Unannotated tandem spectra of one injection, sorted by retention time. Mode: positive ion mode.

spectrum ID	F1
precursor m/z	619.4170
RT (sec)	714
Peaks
(579.2872, 100)
(248.1874, 92)
(559.1423, 74)
(388.2117, 71)
(214.2051, 56)
(487.3127, 52)
(264.8596, 50)
(578.4214, 47)
(545.3433, 44)
(301.1700, 39)
(367.1919, 39)
(560.1249, 38)
(453.0571, 36)
(561.3599, 36)
(546.3766, 35)
(591.3879, 35)
(478.3056, 33)
(478.3389, 33)
(183.0634, 32)
(578.2913, 32)
(305.1013, 30)
(339.0963, 30)

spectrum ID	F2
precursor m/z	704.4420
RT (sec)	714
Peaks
(704.4497, 100)
(341.0028, 7)
(244.1655, 6)
(234.1490, 5)
(492.7344, 5)
(531.2837, 5)
(622.9740, 5)
(563.5049, 4)
(117.0883, 4)
(208.1377, 4)
(196.1451, 4)
(600.1118, 4)
(133.0882, 4)
(652.4316, 3)
(527.3451, 3)
(661.3751, 3)
(631.4028, 3)
(433.3000, 3)
(677.3752, 3)
(175.1023, 3)
(186.1072, 3)
(210.1139, 3)

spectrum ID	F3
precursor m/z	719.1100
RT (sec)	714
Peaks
(719.1080, 100)
(548.0731, 18)
(115.0893, 11)
(578.5192, 9)
(421.0375, 8)
(388.8980, 8)
(445.0226, 7)
(605.8611, 7)
(281.1873, 7)
(661.3689, 7)
(187.1250, 7)
(570.9376, 7)
(343.1766, 6)
(532.6288, 6)
(238.1517, 5)
(351.2013, 5)
(709.4619, 5)
(357.1653, 5)
(707.1932, 5)
(697.4194, 5)
(241.2233, 4)
(273.1086, 4)

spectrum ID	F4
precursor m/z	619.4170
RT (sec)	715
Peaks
(547.9628, 100)
(341.2144, 54)
(516.1848, 39)
(437.8985, 36)
(262.1123, 32)
(221.1275, 29)
(385.2197, 26)
(390.9750, 26)
(281.1324, 25)
(314.2851, 25)
(579.2894, 24)
(425.8182, 23)
(382.0410, 21)
(533.2489, 21)
(372.2549, 20)
(474.2565, 20)
(484.9371, 20)
(245.1658, 19)
(560.1423, 19)
(574.2696, 19)
(127.0458, 18)
(71.0866, 17)

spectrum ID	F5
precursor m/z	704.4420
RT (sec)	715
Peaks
(671.4409, 100)
(671.9570, 88)
(564.5141, 74)
(563.4970, 73)
(134.0943, 71)
(420.6758, 60)
(312.0916, 58)
(554.3784, 58)
(173.0967, 52)
(474.2582, 52)
(494.9010, 52)
(531.3873, 52)
(486.9921, 49)
(518.5757, 45)
(644.0717, 45)
(133.0846, 43)
(295.2407, 43)
(686.6224, 42)
(264.8408, 40)
(322.2395, 38)
(619.8814, 38)
(533.4731, 37)

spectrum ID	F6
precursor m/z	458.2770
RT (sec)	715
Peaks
(437.2873, 100)
(127.1123, 67)
(315.9893, 60)
(251.1189, 55)
(428.2741, 54)
(233.0276, 44)
(382.3118, 37)
(437.7810, 36)
(163.0085, 33)
(441.3393, 32)
(419.1607, 29)
(112.1135, 28)
(417.2332, 28)
(77.0476, 27)
(413.2560, 27)
(418.3208, 27)
(375.9491, 26)
(89.0601, 24)
(135.0845, 24)
(279.1467, 24)
(377.2056, 24)
(382.3491, 24)

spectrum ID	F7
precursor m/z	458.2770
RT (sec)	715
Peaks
(88.0791, 100)
(385.2908, 97)
(417.2175, 95)
(418.0568, 74)
(437.2791, 69)
(374.2097, 62)
(399.3667, 62)
(266.2144, 59)
(162.9975, 55)
(316.1419, 53)
(419.2661, 53)
(441.3042, 53)
(283.1889, 52)
(334.8427, 52)
(373.0346, 52)
(191.0608, 43)
(107.9642, 41)
(149.0526, 41)
(166.0077, 41)
(251.0448, 41)
(259.1399, 41)
(137.1349, 40)

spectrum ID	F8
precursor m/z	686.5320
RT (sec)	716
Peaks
(133.0889, 100)
(464.2966, 89)
(89.0581, 80)
(133.0807, 80)
(459.2780, 77)
(669.5039, 59)
(586.4675, 53)
(423.2626, 49)
(221.1542, 46)
(370.2002, 44)
(415.1646, 43)
(343.3240, 41)
(134.0942, 39)
(210.1102, 39)
(284.1617, 39)
(563.9481, 39)
(175.0555, 36)
(626.5001, 36)
(585.7462, 35)
(664.8915, 35)
(177.1171, 34)
(299.1869, 34)

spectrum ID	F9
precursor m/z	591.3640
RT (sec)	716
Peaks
(541.2250, 100)
(447.3498, 40)
(489.2177, 36)
(434.9155, 35)
(354.3048, 34)
(448.2903, 32)
(554.8722, 28)
(100.1124, 27)
(482.6937, 25)
(191.0232, 24)
(401.0910, 23)
(500.3978, 23)
(196.8724, 22)
(280.9819, 22)
(335.1603, 22)
(336.1405, 21)
(113.1087, 20)

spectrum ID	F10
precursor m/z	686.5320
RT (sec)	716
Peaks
(133.0832, 100)
(133.0928, 58)
(177.1125, 46)
(595.6954, 44)
(89.0627, 39)
(299.2892, 35)
(175.0977, 35)
(669.5228, 33)
(343.3174, 33)
(191.0876, 31)
(459.3017, 29)
(669.4959, 27)
(670.5131, 24)
(155.1806, 21)
(141.1720, 19)
(589.3745, 19)
(681.3685, 19)
(265.1506, 17)
(644.4349, 17)
(466.3483, 17)
(679.9116, 17)
(191.1341, 16)

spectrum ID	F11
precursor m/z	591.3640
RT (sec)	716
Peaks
(543.3347, 100)
(574.3555, 97)
(161.1307, 79)
(446.2611, 79)
(499.2981, 79)
(248.1965, 76)
(509.7784, 74)
(538.6778, 74)
(213.0717, 71)
(467.3132, 71)
(143.1094, 68)
(510.7980, 68)
(224.1252, 62)
(537.4523, 59)
(546.3625, 59)
(555.3713, 59)
(221.1436, 56)
(273.1324, 56)
(554.3793, 56)

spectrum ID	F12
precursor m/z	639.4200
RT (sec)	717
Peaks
(619.4001, 100)
(181.0669, 75)
(177.1205, 61)
(545.3439, 52)
(418.8544, 50)
(232.1717, 46)
(466.8157, 45)
(283.2603, 44)
(273.1839, 43)
(159.1449, 39)
(542.4109, 38)
(283.2707, 33)
(443.3072, 33)
(403.1108, 29)
(639.4238, 27)
(157.1218, 26)
(374.2234, 26)
(553.3162, 26)
(385.2455, 25)
(313.1975, 24)
(321.1988, 24)
(169.0837, 23)

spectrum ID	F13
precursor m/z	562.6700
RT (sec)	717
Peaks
(111.1290, 100)
(419.6789, 86)
(556.9587, 80)
(394.1913, 61)
(115.0766, 58)
(265.2654, 52)
(489.3245, 49)
(341.1607, 46)
(523.2531, 44)
(296.3289, 42)
(366.3070, 42)
(405.2936, 42)
(431.3184, 42)
(491.3215, 42)
(246.1229, 41)
(265.2551, 36)
(321.2057, 36)
(312.3399, 34)
(162.1200, 32)
(251.2421, 32)
(527.2702, 32)

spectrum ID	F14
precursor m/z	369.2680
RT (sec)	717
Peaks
(139.0812, 100)
(240.1062, 93)
(203.1345, 85)
(107.9737, 57)
(254.1120, 57)
(328.0860, 57)
(281.1438, 55)
(329.2877, 48)
(226.0867, 40)
(291.1972, 40)
(199.1526, 37)
(235.1353, 37)
(277.1441, 37)
(295.1588, 37)
(298.1188, 37)
(312.1275, 37)
(219.1087, 35)
(239.0866, 35)
(310.1672, 35)
(207.1683, 33)
(239.1916, 33)
(258.1656, 33)

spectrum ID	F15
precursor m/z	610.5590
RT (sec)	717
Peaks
(283.2622, 100)
(283.2771, 45)
(284.2693, 20)
(255.2317, 12)
(460.3639, 12)
(213.1193, 11)
(265.1802, 7)
(593.4955, 7)
(538.3416, 7)
(261.1513, 6)
(311.2964, 6)
(520.3371, 6)
(328.8693, 5)
(441.9280, 5)
(468.3238, 5)
(420.3850, 5)
(540.3135, 5)
(420.1361, 4)
(565.5114, 4)
(601.3929, 4)
(234.1805, 4)
(295.1981, 4)

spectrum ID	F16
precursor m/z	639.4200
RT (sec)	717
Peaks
(283.2696, 100)
(151.0934, 54)
(355.1572, 47)
(159.1395, 32)
(395.2701, 30)
(566.3579, 26)
(343.2306, 25)
(442.9982, 25)
(239.2395, 25)
(193.1294, 22)
(311.2899, 22)
(449.2839, 22)
(255.2331, 21)
(328.2029, 21)
(504.8203, 19)
(103.0831, 18)
(68.0519, 18)
(193.1436, 17)
(617.0520, 17)
(81.0339, 17)
(179.1173, 16)
(437.9645, 16)

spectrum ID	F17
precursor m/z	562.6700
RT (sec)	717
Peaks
(540.3898, 100)
(267.2620, 93)
(303.2183, 85)
(319.3034, 85)
(386.1840, 80)
(264.1547, 74)
(297.0781, 74)
(229.1215, 70)
(241.2385, 65)
(260.8731, 65)
(223.8788, 61)
(354.3397, 59)
(472.7507, 59)
(515.3671, 59)
(131.0900, 57)
(159.0780, 52)
(272.7774, 52)
(409.0583, 52)
(424.1583, 52)
(298.3611, 48)
(439.7957, 48)

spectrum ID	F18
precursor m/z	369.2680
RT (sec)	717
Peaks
(309.1825, 100)
(295.1538, 84)
(255.1120, 79)
(324.3240, 71)
(352.2189, 60)
(137.0681, 55)
(203.1512, 47)
(327.9435, 45)
(324.1864, 44)
(186.1324, 42)
(200.1066, 42)
(315.1828, 42)
(355.2506, 40)
(165.0455, 37)
(110.1078, 35)
(203.1162, 35)
(55.0547, 32)
(152.0613, 32)
(153.0904, 32)
(172.9827, 32)
(234.1376, 32)
(273.1103, 32)

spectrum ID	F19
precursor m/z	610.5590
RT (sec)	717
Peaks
(283.2614, 100)
(283.2733, 29)
(284.2778, 15)
(255.2405, 13)
(284.2627, 11)
(435.2354, 7)
(480.2616, 7)
(163.0832, 7)
(445.2775, 7)
(85.0714, 6)
(439.7711, 6)
(439.2756, 6)
(602.3675, 6)
(367.1925, 5)
(550.3179, 5)
(191.0862, 5)
(238.1822, 5)
(362.7788, 5)
(383.1687, 5)
(593.3660, 5)
(412.2226, 4)
(317.2086, 4)

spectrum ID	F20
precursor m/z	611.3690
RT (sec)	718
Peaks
(284.2695, 100)
(503.4956, 47)
(283.2710, 44)
(519.8007, 31)
(215.1415, 29)
(461.1580, 29)
(208.1330, 27)
(592.7036, 25)
(133.0778, 24)
(475.0931, 24)
(374.2081, 23)
(129.9899, 22)
(315.0991, 22)
(327.2500, 22)
(371.0086, 22)
(562.3370, 22)
(327.1723, 21)
(355.0537, 21)
(377.2176, 21)
(592.0345, 21)
(89.0562, 20)
(241.8522, 20)

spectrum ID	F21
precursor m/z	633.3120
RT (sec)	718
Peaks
(218.9332, 100)
(548.3508, 95)
(437.2820, 93)
(367.2850, 91)
(612.0693, 82)
(103.0815, 67)
(477.2270, 62)
(594.6381, 62)
(241.0546, 56)
(138.1010, 51)
(250.1754, 51)
(397.2771, 49)
(447.1555, 49)
(133.0826, 45)
(513.3923, 45)
(303.9821, 44)
(409.2559, 44)
(471.3002, 44)
(598.3504, 44)
(187.1467, 42)
(395.2220, 42)
(462.2982, 42)

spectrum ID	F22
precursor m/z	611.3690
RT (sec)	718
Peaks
(283.2672, 100)
(283.2521, 72)
(592.0659, 60)
(312.3020, 58)
(285.9796, 55)
(304.7004, 37)
(566.4049, 37)
(267.1362, 36)
(381.3170, 36)
(491.0758, 33)
(335.2082, 32)
(229.1440, 30)
(441.8064, 30)
(588.5010, 30)
(430.7055, 29)
(551.9843, 29)
(576.7744, 29)
(284.3039, 28)
(371.2293, 28)
(593.3865, 28)
(327.1964, 27)
(388.2104, 27)

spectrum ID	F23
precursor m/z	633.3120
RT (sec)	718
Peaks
(316.2148, 100)
(333.7286, 78)
(491.3210, 59)
(326.3009, 58)
(159.1048, 51)
(304.1152, 51)
(616.3062, 51)
(258.1780, 49)
(434.8929, 49)
(153.1317, 47)
(251.0904, 47)
(416.1288, 47)
(532.0187, 47)
(631.4901, 47)
(498.2945, 46)
(378.3773, 44)
(553.3616, 44)
(611.3923, 44)
(586.4255, 42)
(157.1075, 41)
(593.3821, 39)
(216.1458, 36)

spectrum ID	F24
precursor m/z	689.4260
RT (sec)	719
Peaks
(689.4230, 100)
(554.7272, 15)
(367.1980, 15)
(661.4199, 14)
(638.9659, 11)
(447.2888, 10)
(396.2292, 9)
(503.3174, 9)
(608.9563, 8)
(663.4526, 8)
(151.0836, 8)
(661.3953, 7)
(459.1312, 7)
(482.7459, 7)
(639.4653, 7)
(157.1053, 7)
(561.1216, 7)
(375.2373, 6)
(665.4125, 6)
(184.0674, 6)
(403.9392, 6)
(469.7558, 6)

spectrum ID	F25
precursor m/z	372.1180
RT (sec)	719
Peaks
(316.0820, 100)
(260.0214, 68)
(121.0707, 15)
(317.0844, 15)
(316.1050, 15)
(149.1049, 14)
(149.0980, 13)
(261.0193, 7)
(150.1053, 6)
(166.9835, 6)
(271.1540, 5)
(149.0901, 4)
(85.0693, 4)
(105.0780, 4)
(331.2739, 3)
(354.3257, 3)
(135.1174, 3)
(267.0016, 3)
(327.1922, 3)
(121.1018, 3)
(123.0842, 3)
(124.0516, 3)

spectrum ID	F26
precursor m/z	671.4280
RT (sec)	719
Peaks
(492.3909, 100)
(607.0483, 78)
(557.8330, 70)
(613.2004, 66)
(635.2367, 66)
(403.2402, 60)
(313.3173, 58)
(426.4160, 52)
(456.2443, 52)
(551.4978, 52)
(487.7292, 50)
(528.4094, 50)
(125.1362, 48)
(313.2152, 48)
(522.2995, 48)
(572.4374, 48)
(582.7448, 48)
(277.1642, 46)
(164.1085, 44)
(344.0354, 44)
(413.2999, 44)
(525.7348, 44)

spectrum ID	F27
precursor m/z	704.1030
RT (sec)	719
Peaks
(704.1053, 100)
(563.4960, 9)
(283.8482, 6)
(517.3079, 5)
(621.4005, 5)
(637.3428, 4)
(230.1492, 4)
(700.5944, 4)
(159.1328, 4)
(171.1313, 4)
(191.1335, 4)
(427.3567, 4)
(135.0869, 4)
(431.2372, 3)
(533.3883, 3)
(644.3833, 3)
(681.4348, 3)
(271.1829, 3)
(688.7801, 3)
(690.0933, 3)
(671.9417, 3)
(341.1067, 3)

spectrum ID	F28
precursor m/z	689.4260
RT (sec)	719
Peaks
(689.4346, 100)
(656.5154, 4)
(177.1124, 4)
(157.1086, 4)
(115.0739, 3)
(537.4796, 3)
(473.3859, 3)
(615.8583, 3)
(663.4476, 2)
(465.2359, 2)
(101.0557, 2)
(303.9000, 2)
(591.4824, 2)
(604.4365, 2)
(611.3070, 2)
(648.3030, 2)
(162.1062, 2)
(403.1437, 2)
(592.4815, 2)
(672.5063, 2)
(213.2614, 2)
(420.8209, 2)

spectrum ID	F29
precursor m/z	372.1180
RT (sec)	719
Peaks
(316.0821, 100)
(260.0196, 61)
(149.0961, 20)
(317.0867, 13)
(121.0651, 11)
(261.0231, 6)
(307.0757, 3)
(177.0724, 3)
(144.0997, 3)
(206.0455, 3)
(150.1012, 2)
(305.2000, 2)
(191.1412, 2)
(271.1756, 2)
(119.0923, 2)
(319.8495, 2)

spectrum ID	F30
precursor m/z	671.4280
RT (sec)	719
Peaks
(606.2971, 100)
(133.0970, 95)
(598.3821, 68)
(655.0610, 62)
(383.1770, 38)
(524.3531, 37)
(574.9540, 37)
(223.9302, 34)
(559.4638, 34)
(176.1411, 33)
(588.7600, 30)
(349.1873, 29)
(622.3159, 29)
(186.1241, 28)
(455.1634, 28)
(256.1378, 27)
(313.1982, 25)
(567.6096, 25)
(483.2813, 24)
(548.2402, 24)
(310.2260, 23)
(524.3784, 23)

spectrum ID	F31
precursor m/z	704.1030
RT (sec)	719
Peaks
(704.1097, 100)
(563.5240, 9)
(563.5006, 6)
(234.1842, 6)
(564.5067, 5)
(575.3808, 5)
(636.8968, 5)
(604.3461, 4)
(669.4661, 4)
(173.1521, 4)
(501.3926, 3)
(590.6173, 3)
(513.8423, 3)
(561.3243, 3)
(414.2599, 3)
(590.1681, 3)
(607.4382, 3)
(664.3893, 3)
(271.1612, 3)
(506.4557, 3)
(523.7651, 3)
(593.3436, 3)

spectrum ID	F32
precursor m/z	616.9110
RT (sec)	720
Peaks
(149.0247, 100)
(207.0695, 100)
(131.0790, 97)
(117.0920, 66)
(487.3438, 61)
(495.1268, 58)
(239.2364, 56)
(161.1191, 53)
(189.1110, 52)
(604.4006, 50)
(160.1115, 41)
(239.8492, 38)
(465.1818, 38)
(209.0828, 34)
(550.1790, 34)
(323.1105, 33)
(377.1235, 33)

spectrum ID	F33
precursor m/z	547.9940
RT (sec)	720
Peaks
(298.2218, 100)
(538.3409, 98)
(478.2876, 64)
(410.2565, 60)
(428.1674, 60)
(461.3208, 55)
(542.9854, 51)
(491.1078, 49)
(440.1489, 47)
(268.1865, 45)
(173.1097, 43)
(241.2258, 40)
(404.0850, 40)
(405.2047, 40)
(138.1342, 38)
(231.1353, 38)
(427.7426, 38)
(507.3463, 38)

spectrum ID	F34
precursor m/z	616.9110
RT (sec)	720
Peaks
(237.1610, 100)
(186.1342, 79)
(117.0935, 78)
(546.4203, 65)
(583.8861, 61)
(207.0714, 55)
(300.2978, 46)
(475.0668, 46)
(571.3185, 45)
(404.2114, 44)
(170.0217, 43)
(430.2661, 43)
(519.3489, 43)
(534.2811, 37)
(544.2177, 34)
(559.3354, 34)
(133.0896, 33)
(297.2238, 32)
(251.1532, 30)
(210.1054, 29)
(267.1529, 27)

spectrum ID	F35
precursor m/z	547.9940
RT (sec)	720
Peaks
(265.2207, 100)
(96.0852, 93)
(105.0309, 76)
(248.1608, 68)
(416.7474, 66)
(174.0359, 63)
(177.1466, 61)
(103.0760, 59)
(476.8670, 59)
(107.9684, 54)
(179.1425, 54)
(403.1777, 54)
(178.1227, 51)
(130.0939, 49)
(462.7618, 49)
(475.2674, 49)
(217.9211, 46)
(363.7263, 46)
(441.3291, 46)
(507.5155, 46)
(513.3256, 46)
(109.0606, 44)

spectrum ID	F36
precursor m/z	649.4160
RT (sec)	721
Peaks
(423.1920, 100)
(576.3926, 74)
(456.9466, 68)
(90.0640, 57)
(393.1821, 57)
(630.0368, 57)
(342.0338, 51)
(637.3714, 51)
(131.0706, 48)
(273.1817, 48)
(592.0227, 48)
(647.2971, 48)
(420.1828, 43)
(626.3887, 43)
(523.9135, 41)
(179.0702, 38)
(199.1286, 36)
(410.2682, 36)
(516.0408, 36)
(449.4948, 35)
(582.4504, 35)
(224.8149, 33)

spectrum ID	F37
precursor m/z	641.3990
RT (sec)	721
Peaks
(316.9730, 100)
(175.1131, 68)
(549.9257, 62)
(302.0943, 60)
(517.3891, 58)
(98.9218, 57)
(441.2201, 48)
(286.9855, 43)
(312.2967, 43)
(363.3073, 43)
(583.9103, 43)
(230.1507, 42)
(370.8060, 42)
(429.0008, 42)
(605.8977, 42)
(109.0652, 40)
(493.3068, 40)
(447.3106, 38)
(605.3936, 38)
(111.0779, 37)
(500.2315, 37)
(301.0905, 33)

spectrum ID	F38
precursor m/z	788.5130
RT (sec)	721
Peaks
(788.5129, 100)
(159.1460, 9)
(762.8923, 8)
(671.2209, 8)
(425.3235, 5)
(667.6862, 5)
(291.2176, 5)
(245.8800, 5)
(173.1514, 5)
(174.1591, 4)
(539.3400, 4)
(173.1589, 4)
(751.3794, 3)
(675.1014, 3)
(706.9927, 3)
(324.7325, 3)
(177.1102, 3)
(697.1512, 3)
(703.6376, 3)
(231.1910, 3)
(232.2115, 2)
(556.4244, 2)

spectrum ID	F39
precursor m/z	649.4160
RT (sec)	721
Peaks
(123.1272, 100)
(97.1044, 88)
(576.8837, 67)
(621.3990, 48)
(611.2815, 41)
(319.3762, 39)
(630.0222, 38)
(387.0893, 36)
(546.1169, 36)
(118.9732, 35)
(588.1960, 35)
(168.1015, 32)
(383.1698, 32)
(429.3136, 32)
(437.2692, 32)
(259.0494, 30)
(488.2763, 30)
(576.3749, 29)
(577.3198, 29)
(73.0639, 26)
(89.0594, 26)
(177.1120, 26)

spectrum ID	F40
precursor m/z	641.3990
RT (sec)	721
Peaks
(622.0673, 100)
(283.2656, 94)
(452.6681, 77)
(231.1304, 57)
(402.1408, 50)
(228.2392, 46)
(117.0530, 44)
(270.1855, 44)
(458.7480, 44)
(584.4279, 43)
(601.9878, 41)
(504.1616, 40)
(586.3752, 40)
(606.4504, 40)
(345.8731, 35)
(521.2347, 33)
(571.2069, 33)
(566.3700, 32)
(284.2708, 30)
(384.9169, 30)
(454.6736, 30)
(628.8148, 30)

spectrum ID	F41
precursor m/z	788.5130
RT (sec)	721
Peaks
(788.5179, 100)
(173.1536, 20)
(173.1632, 8)
(175.1023, 6)
(115.1112, 6)
(115.0747, 5)
(335.1419, 4)
(554.9946, 4)
(586.2464, 4)
(405.3303, 3)
(770.6279, 3)
(523.3887, 3)
(233.1742, 3)
(557.8874, 3)
(231.1973, 3)
(579.5916, 3)
(280.1633, 3)
(750.3098, 3)
(771.5532, 3)
(152.1067, 2)
(174.1554, 2)
(739.4619, 2)

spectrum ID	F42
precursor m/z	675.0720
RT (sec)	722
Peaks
(114.0675, 100)
(624.3784, 62)
(431.2739, 46)
(175.1396, 40)
(173.1250, 39)
(659.7360, 39)
(657.8918, 37)
(603.8118, 35)
(630.3499, 35)
(375.3664, 34)
(631.8994, 34)
(655.7556, 34)
(307.2208, 33)
(375.1086, 31)
(116.0749, 30)
(192.1377, 30)
(631.7581, 30)
(653.0445, 29)
(505.3464, 28)
(630.8696, 28)
(249.1042, 27)
(407.1818, 27)

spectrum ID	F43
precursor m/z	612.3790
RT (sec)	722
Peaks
(175.1360, 100)
(508.4692, 98)
(314.1220, 94)
(347.2427, 80)
(259.0874, 70)
(500.2960, 68)
(555.3633, 68)
(134.0952, 65)
(111.1207, 58)
(471.3016, 58)
(555.2152, 58)
(297.8244, 56)
(567.3480, 56)
(133.0889, 54)
(315.2881, 54)
(469.3402, 54)
(494.1625, 54)
(561.0328, 54)
(598.2876, 54)
(466.9039, 51)
(495.5331, 51)
(523.5456, 51)

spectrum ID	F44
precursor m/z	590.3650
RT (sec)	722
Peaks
(571.1087, 100)
(173.1438, 95)
(117.0820, 67)
(551.3796, 65)
(338.1891, 57)
(367.0139, 56)
(401.0187, 54)
(570.0444, 52)
(420.1961, 49)
(512.3096, 49)
(572.5063, 48)
(194.1293, 46)
(233.1767, 46)
(491.3170, 43)
(496.3229, 43)
(505.1305, 41)
(442.3130, 40)
(457.2329, 40)
(463.2117, 40)
(523.3423, 40)

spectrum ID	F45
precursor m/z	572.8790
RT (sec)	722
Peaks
(117.0930, 100)
(236.1762, 79)
(175.1322, 73)
(123.1250, 60)
(403.1899, 50)
(402.7427, 47)
(295.1964, 44)
(430.2966, 43)
(133.0876, 42)
(312.1634, 41)
(289.3123, 36)
(554.4149, 34)
(175.0350, 31)
(446.2697, 31)
(457.0375, 31)
(406.2629, 30)
(261.1886, 28)
(393.1372, 28)

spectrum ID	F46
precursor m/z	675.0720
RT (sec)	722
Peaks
(194.1251, 100)
(115.0783, 79)
(223.1422, 74)
(311.1952, 55)
(671.0083, 54)
(617.2109, 52)
(623.4360, 46)
(507.3232, 42)
(120.0465, 40)
(534.0087, 40)
(465.1758, 38)
(664.3695, 31)
(214.1353, 29)
(443.2898, 29)
(657.4052, 29)
(550.3056, 28)
(621.4246, 28)
(672.9456, 28)
(499.3233, 27)
(520.5840, 27)
(563.3441, 27)
(414.0994, 26)

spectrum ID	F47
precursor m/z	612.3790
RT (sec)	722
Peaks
(583.4147, 100)
(518.6029, 99)
(429.2766, 75)
(397.2621, 74)
(449.3090, 74)
(89.0564, 72)
(460.9895, 62)
(193.1071, 55)
(408.0928, 55)
(451.2204, 54)
(360.0860, 48)
(514.4622, 48)
(592.3881, 48)
(532.4733, 46)
(268.1230, 45)
(428.2235, 45)
(567.3027, 43)
(452.7925, 39)
(600.9984, 39)
(367.1820, 35)
(421.2628, 35)
(333.1842, 32)

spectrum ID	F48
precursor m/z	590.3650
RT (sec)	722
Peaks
(517.1360, 100)
(544.4402, 85)
(545.3967, 81)
(117.0890, 79)
(237.1491, 79)
(376.3996, 67)
(343.1842, 63)
(549.3470, 63)
(550.3320, 63)
(285.1005, 56)
(580.3044, 56)
(281.3025, 54)
(477.3423, 54)
(270.1882, 52)
(214.9879, 46)
(247.0646, 46)
(401.3007, 46)
(566.5676, 46)
(400.2555, 44)
(250.1220, 42)
(312.1637, 42)

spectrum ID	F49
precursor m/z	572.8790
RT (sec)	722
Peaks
(280.1072, 100)
(101.0948, 63)
(344.2175, 56)
(485.4103, 54)
(175.1337, 47)
(221.1368, 46)
(428.3570, 46)
(81.0758, 44)
(231.0669, 44)
(399.2553, 43)
(433.0232, 43)
(293.1421, 39)
(59.0519, 36)
(133.0835, 36)
(351.2067, 36)
(362.2598, 36)
(500.2534, 34)

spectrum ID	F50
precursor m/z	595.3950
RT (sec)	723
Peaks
(502.5923, 100)
(265.1497, 91)
(573.6945, 89)
(573.3610, 86)
(595.3911, 78)
(461.4021, 75)
(579.2217, 74)
(573.6750, 72)
(573.0235, 63)
(188.0773, 60)
(117.0913, 58)
(131.1105, 54)
(577.4836, 54)
(213.1130, 51)
(432.8896, 51)
(510.9220, 49)
(215.1517, 43)
(401.8461, 43)
(315.1687, 42)
(579.3593, 42)
(581.3695, 42)
(548.4007, 38)

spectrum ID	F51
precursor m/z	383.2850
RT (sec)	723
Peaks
(365.2390, 100)
(316.9106, 93)
(301.0804, 85)
(203.0308, 67)
(337.2997, 67)
(161.1313, 65)
(295.1548, 65)
(148.1252, 63)
(238.0827, 61)
(271.1810, 61)
(375.9702, 61)
(215.0694, 57)
(121.0279, 52)
(192.1111, 52)
(211.0535, 50)
(240.2280, 50)
(320.1564, 50)
(209.1115, 48)
(300.8643, 48)
(269.1098, 46)
(177.0175, 43)
(343.2820, 43)

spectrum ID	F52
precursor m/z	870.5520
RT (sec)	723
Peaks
(870.5482, 100)
(655.9501, 3)
(573.3571, 2)
(814.4241, 2)
(604.7684, 2)
(515.6673, 2)
(802.9686, 1)
(244.1612, 1)
(648.4112, 1)
(833.0434, 1)
(175.1215, 1)
(563.0018, 1)
(663.4947, 1)
(807.4653, 1)
(858.3661, 1)
(808.4436, 1)
(832.5421, 1)
(344.0855, 1)
(354.2702, 1)
(483.7191, 1)
(731.4964, 1)
(796.5292, 1)

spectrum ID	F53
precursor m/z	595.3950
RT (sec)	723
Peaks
(573.3477, 100)
(573.6932, 94)
(475.3033, 57)
(573.3831, 45)
(462.2999, 41)
(139.1558, 40)
(351.0215, 36)
(515.9700, 35)
(374.7324, 31)
(314.2537, 28)
(159.1408, 26)
(321.2312, 26)
(275.2273, 25)
(263.1339, 24)
(415.9563, 24)
(550.4178, 24)
(175.1397, 21)
(182.1355, 20)
(492.3336, 20)
(550.4877, 20)
(589.0245, 20)
(468.8103, 20)

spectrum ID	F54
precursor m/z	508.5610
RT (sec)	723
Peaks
(323.8058, 100)
(325.9871, 71)
(367.1989, 68)
(342.2399, 53)
(231.0953, 47)
(436.2179, 47)
(473.3647, 46)
(427.0145, 42)
(435.0819, 42)
(81.0707, 41)
(168.1047, 41)
(219.0325, 41)
(329.7919, 41)
(398.2400, 41)
(400.3196, 41)
(499.3651, 41)
(171.0929, 36)
(179.1463, 36)
(281.8319, 36)
(310.1069, 36)
(420.2031, 36)
(465.3119, 36)

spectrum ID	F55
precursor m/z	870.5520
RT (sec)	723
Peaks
(870.5558, 100)
(249.1753, 6)
(456.2941, 4)
(839.7719, 3)
(452.1696, 2)
(496.2839, 2)
(756.8602, 2)
(805.5025, 2)
(355.7678, 2)
(368.2394, 2)
(293.8741, 2)
(589.7439, 2)
(771.3869, 2)
(738.4603, 2)
(747.2042, 2)
(802.2991, 2)
(575.3656, 2)
(157.1200, 1)
(215.1412, 1)
(424.9712, 1)
(655.2139, 1)
(796.4020, 1)

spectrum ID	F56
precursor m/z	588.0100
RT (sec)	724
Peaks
(417.2749, 100)
(101.0629, 60)
(341.3062, 57)
(560.0155, 56)
(111.1168, 52)
(123.1166, 51)
(583.9930, 51)
(235.1141, 49)
(299.1817, 48)
(264.1134, 46)
(363.8517, 46)
(490.3598, 46)
(115.0753, 41)
(232.1339, 40)
(437.1499, 40)
(385.2505, 38)
(552.4716, 38)
(381.2655, 37)
(542.2807, 37)
(503.3058, 35)
(232.1087, 33)
(425.3214, 33)

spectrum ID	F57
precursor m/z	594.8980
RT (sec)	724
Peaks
(573.6831, 100)
(388.1931, 43)
(497.4323, 41)
(573.3898, 39)
(433.2919, 38)
(575.3843, 33)
(452.7993, 30)
(342.2258, 29)
(233.1720, 27)
(115.0754, 26)
(389.2701, 26)
(175.1304, 25)
(117.0893, 24)
(145.1259, 23)
(550.4127, 23)
(475.3583, 22)
(134.0889, 20)
(301.1472, 19)
(584.8624, 18)
(389.2299, 17)
(373.7281, 16)
(253.1461, 16)

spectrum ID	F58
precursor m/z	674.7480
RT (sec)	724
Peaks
(674.7471, 100)
(575.8857, 29)
(123.1228, 16)
(210.1896, 16)
(252.1616, 15)
(428.7014, 14)
(387.2348, 12)
(186.1333, 11)
(580.5410, 10)
(345.2094, 9)
(608.2820, 9)
(280.2404, 9)
(402.7536, 8)
(214.1357, 8)
(595.8257, 7)
(231.1683, 7)
(440.1717, 7)
(345.1534, 6)
(415.4143, 6)
(537.6125, 6)
(642.7474, 6)
(341.1915, 6)

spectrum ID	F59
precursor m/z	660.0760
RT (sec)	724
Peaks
(660.0835, 100)
(343.0937, 5)
(560.5063, 5)
(483.3621, 4)
(159.1359, 4)
(336.1801, 4)
(619.3665, 3)
(387.2075, 3)
(415.3130, 3)
(165.0899, 3)
(215.1029, 3)
(589.3538, 2)
(222.1400, 2)
(354.2523, 2)
(559.3536, 2)
(491.2744, 2)
(310.0434, 2)
(316.0530, 2)
(493.3091, 2)
(591.3681, 2)
(228.0091, 2)
(232.1046, 2)

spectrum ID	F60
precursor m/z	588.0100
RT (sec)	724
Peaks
(272.1745, 100)
(278.2635, 84)
(232.1167, 76)
(254.1757, 67)
(428.4134, 67)
(553.3870, 67)
(373.3303, 58)
(423.2495, 58)
(434.3147, 56)
(559.6716, 56)
(297.2739, 53)
(484.3012, 53)
(349.1643, 51)
(474.7777, 51)
(487.6629, 51)
(531.3306, 51)
(153.1235, 49)
(233.1745, 49)
(301.1220, 49)
(503.0880, 49)
(339.1318, 47)
(403.0573, 47)

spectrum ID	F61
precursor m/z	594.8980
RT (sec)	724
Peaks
(573.6840, 100)
(175.1325, 96)
(573.3414, 79)
(573.7051, 59)
(491.2809, 49)
(393.2163, 48)
(423.9518, 44)
(359.2193, 41)
(546.0019, 41)
(89.0660, 39)
(440.7898, 38)
(177.1205, 35)
(509.2585, 33)
(529.6702, 33)
(107.0824, 32)
(341.9001, 32)
(536.3234, 32)
(573.3705, 30)
(233.1733, 29)
(491.3150, 25)
(567.3819, 25)
(274.1656, 25)

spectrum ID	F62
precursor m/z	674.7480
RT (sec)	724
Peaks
(322.0446, 100)
(446.3122, 100)
(205.1443, 94)
(559.0111, 88)
(661.9189, 76)
(319.3016, 66)
(656.0584, 66)
(259.8583, 64)
(501.2584, 64)
(115.0744, 60)
(208.1460, 58)
(614.1650, 56)
(165.1147, 54)
(175.1352, 54)
(185.1148, 54)
(336.3237, 54)
(551.3331, 54)
(563.3868, 52)
(213.1166, 50)
(133.0822, 48)
(179.0961, 48)
(222.0771, 48)

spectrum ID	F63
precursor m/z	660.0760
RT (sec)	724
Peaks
(660.0858, 100)
(625.4404, 6)
(441.2890, 4)
(577.4155, 4)
(492.2893, 4)
(445.3669, 4)
(259.0698, 3)
(371.2578, 2)
(237.1431, 2)
(231.1206, 2)
(645.4041, 2)
(220.2054, 2)
(434.9675, 2)
(533.0098, 2)
(369.1861, 2)
(189.1451, 2)
(82.0352, 2)
(241.1357, 2)
(441.2715, 2)
(470.3479, 2)
(593.5812, 2)
(559.3403, 1)

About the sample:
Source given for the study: cover crops
Preparation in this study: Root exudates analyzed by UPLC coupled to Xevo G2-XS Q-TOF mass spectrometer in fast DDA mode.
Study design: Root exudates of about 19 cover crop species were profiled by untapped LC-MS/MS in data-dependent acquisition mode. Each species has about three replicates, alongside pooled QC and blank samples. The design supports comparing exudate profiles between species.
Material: root exudate
Study: CoverCrop RootExudates LCMS/MS DDA
MassIVE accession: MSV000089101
